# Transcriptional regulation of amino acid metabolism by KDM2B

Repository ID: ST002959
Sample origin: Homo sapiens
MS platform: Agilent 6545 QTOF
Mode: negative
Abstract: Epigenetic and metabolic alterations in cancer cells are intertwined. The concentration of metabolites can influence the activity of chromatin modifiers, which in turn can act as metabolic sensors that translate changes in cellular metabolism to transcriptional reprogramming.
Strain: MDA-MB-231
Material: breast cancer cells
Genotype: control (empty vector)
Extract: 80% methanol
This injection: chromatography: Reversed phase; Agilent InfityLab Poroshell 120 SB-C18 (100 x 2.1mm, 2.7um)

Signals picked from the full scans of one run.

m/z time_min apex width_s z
212.0226 1.26 1.3e5 8 -
656.7462 1.26 1.2e5 3 -
692.7216 1.26 1.2e5 3 -
432.8201 1.26 1.1e5 3 -
452.0492 1.26 1.1e5 3 -
694.7201 1.26 1.1e5 3 -
405.0914 1.26 1.1e5 3 -
754.7224 1.26 1.0e5 3 -
419.8780 1.26 1.0e5 3 -
598.7876 1.26 9.6e4 3 -
246.0268 1.26 7.1e4 3 -
263.0172 1.27 3.5e5 5 -
307.1151 1.27 3.3e5 5 -
171.0053 1.27 3.0e5 7 -
474.7865 1.27 2.3e5 5 -
377.0855 1.27 2.0e5 7 -
318.8767 1.27 1.9e5 3 -
122.9744 1.27 1.8e5 4 -
824.0099 1.27 1.7e5 6 -
867.9744 1.27 1.5e5 8 -
152.0010 1.27 1.3e5 6 -
512.9095 1.27 1.1e5 4 -
845.9919 1.27 9.8e4 8 -
192.9877 1.27 9.7e4 6 -
542.4521 1.27 9.3e4 4 -
636.7614 1.27 8.5e4 4 -
180.9299 1.27 7.7e4 4 -
406.0753 1.28 2.1e5 6 -
428.0580 1.28 1.7e5 5 -
225.0612 1.28 1.2e5 15 -
326.9270 1.28 9.6e4 5 -
116.0339 1.28 8.5e4 10 -
88.0390 1.29 3.2e5 5 -
203.0664 1.29 2.3e5 4 -
261.0728 1.29 2.1e5 8 -
233.0776 1.29 1.9e5 6 -
188.8965 1.29 1.6e5 7 -
304.9443 1.29 1.5e5 6 -
125.9950 1.29 6.6e4 6 -
600.4103 1.29 4.8e4 4 -
166.0379 1.30 2.7e5 4 -
318.0594 1.30 1.1e5 6 -
283.0786 1.30 9.2e4 6 -
379.0833 1.30 7.9e4 8 -
188.0199 1.30 6.4e4 3 -
366.8743 1.30 5.7e4 5 -
571.4318 1.30 4.7e4 6 -
169.8330 1.30 3.9e4 3 -
322.8845 1.30 3.6e4 5 -
366.0574 1.31 2.1e5 8 -
352.7836 1.31 1.7e5 6 -
344.0754 1.31 1.4e5 7 -
412.7387 1.31 1.3e5 4 -
168.8351 1.31 1.2e5 6 -
458.9481 1.31 1.2e5 6 -
264.9261 1.31 1.1e5 5 -
193.8146 1.31 1.0e5 7 -
155.8645 1.31 9.8e4 4 -
509.4302 1.31 9.4e4 6 -
424.0166 1.31 8.3e4 6 -
500.6356 1.31 8.0e4 6 -
570.4095 1.31 7.8e4 5 -
267.9632 1.31 7.7e4 6 -
190.0711 1.31 6.3e4 6 -
598.3651 1.31 5.7e4 3 -
308.9161 1.31 5.4e4 4 -
245.9790 1.31 5.2e4 3 -
759.1265 1.31 5.1e4 3 -
426.0138 1.31 5.1e4 4 -
137.8906 1.31 4.9e4 5 -
399.7507 1.31 4.8e4 4 -
164.8349 1.33 2.4e5 8 -
410.7416 1.33 2.3e5 6 -
201.8014 1.33 1.8e5 7 -
153.8675 1.33 1.7e5 4 -
704.0515 1.33 1.6e5 8 -
444.6740 1.33 1.6e5 5 -
502.6337 1.33 1.3e5 5 -
468.7012 1.33 1.3e5 5 -
539.4091 1.33 1.2e5 5 2
286.9337 1.33 1.2e5 6 -
522.9535 1.33 1.1e5 8 -
290.9695 1.33 1.0e5 3 -
685.0079 1.33 9.9e4 6 -
510.4289 1.33 9.4e4 6 -
368.9996 1.33 8.7e4 7 -
526.6587 1.33 8.5e4 4 -
459.9701 1.33 8.0e4 4 -
544.9359 1.33 7.4e4 6 -
480.9306 1.33 7.3e4 5 -
440.6798 1.33 6.7e4 6 -
599.3891 1.33 6.5e4 5 -
400.6924 1.33 5.9e4 5 -
588.6594 1.33 5.9e4 5 -
520.6509 1.33 5.6e4 3 -
925.9340 1.33 5.2e4 7 -
436.9663 1.33 4.4e4 5 -
183.9620 1.33 3.9e4 5 -
167.8356 1.33 3.8e4 3 -
763.9896 1.33 3.8e4 6 -
